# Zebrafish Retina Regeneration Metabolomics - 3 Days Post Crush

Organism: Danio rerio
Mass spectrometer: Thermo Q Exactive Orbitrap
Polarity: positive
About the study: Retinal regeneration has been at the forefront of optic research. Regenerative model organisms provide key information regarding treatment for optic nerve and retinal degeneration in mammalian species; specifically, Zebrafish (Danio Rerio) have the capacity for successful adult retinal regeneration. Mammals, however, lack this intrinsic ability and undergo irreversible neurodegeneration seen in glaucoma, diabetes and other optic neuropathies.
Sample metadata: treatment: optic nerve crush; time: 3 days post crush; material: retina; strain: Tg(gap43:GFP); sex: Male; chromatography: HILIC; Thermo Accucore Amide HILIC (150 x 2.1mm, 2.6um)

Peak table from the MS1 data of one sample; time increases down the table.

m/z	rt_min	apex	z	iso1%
145.097	6.12	1.1e6	-	-
245.149	6.12	1.1e6	1	12
215.114	6.12	1.0e6	-	-
156.077	6.12	8.6e5	-	-
222.998	6.12	7.8e5	-	-
244.980	6.12	6.6e5	-	-
165.069	6.12	6.5e5	-	-
176.103	6.12	4.9e5	-	-
282.142	6.12	4.9e5	-	-
257.090	6.12	4.3e5	-	-
205.118	6.12	4.2e5	-	-
203.139	6.12	4.0e5	-	-
260.160	6.12	3.9e5	-	-
298.097	6.12	3.4e5	-	-
342.156	6.12	3.3e5	-	-
297.148	6.12	3.1e5	-	-
156.063	6.12	2.8e5	-	-
142.948	6.12	2.3e5	-	-
138.107	6.12	2.2e5	-	-
246.145	6.12	2.1e5	-	-
181.139	6.12	1.6e5	-	-
263.098	6.12	1.5e5	-	-
397.165	6.13	3.0e6	1	18
212.103	6.13	3.0e6	-	-
134.019	6.13	2.5e6	-	-
237.134	6.13	1.6e6	-	-
136.048	6.13	1.5e6	-	-
100.076	6.13	1.0e6	-	-
138.122	6.13	9.1e5	-	-
152.057	6.13	5.0e5	-	-
98.024	6.13	3.0e5	-	-
182.129	6.13	2.1e5	-	-
74.061	6.13	2.0e5	-	-
156.102	6.13	1.8e5	-	-
187.108	6.13	1.7e5	-	-
157.097	6.15	3.1e6	-	-
129.066	6.15	2.0e6	-	-
176.041	6.15	1.5e6	-	-
136.022	6.15	1.1e6	-	-
152.022	6.15	6.1e5	-	-
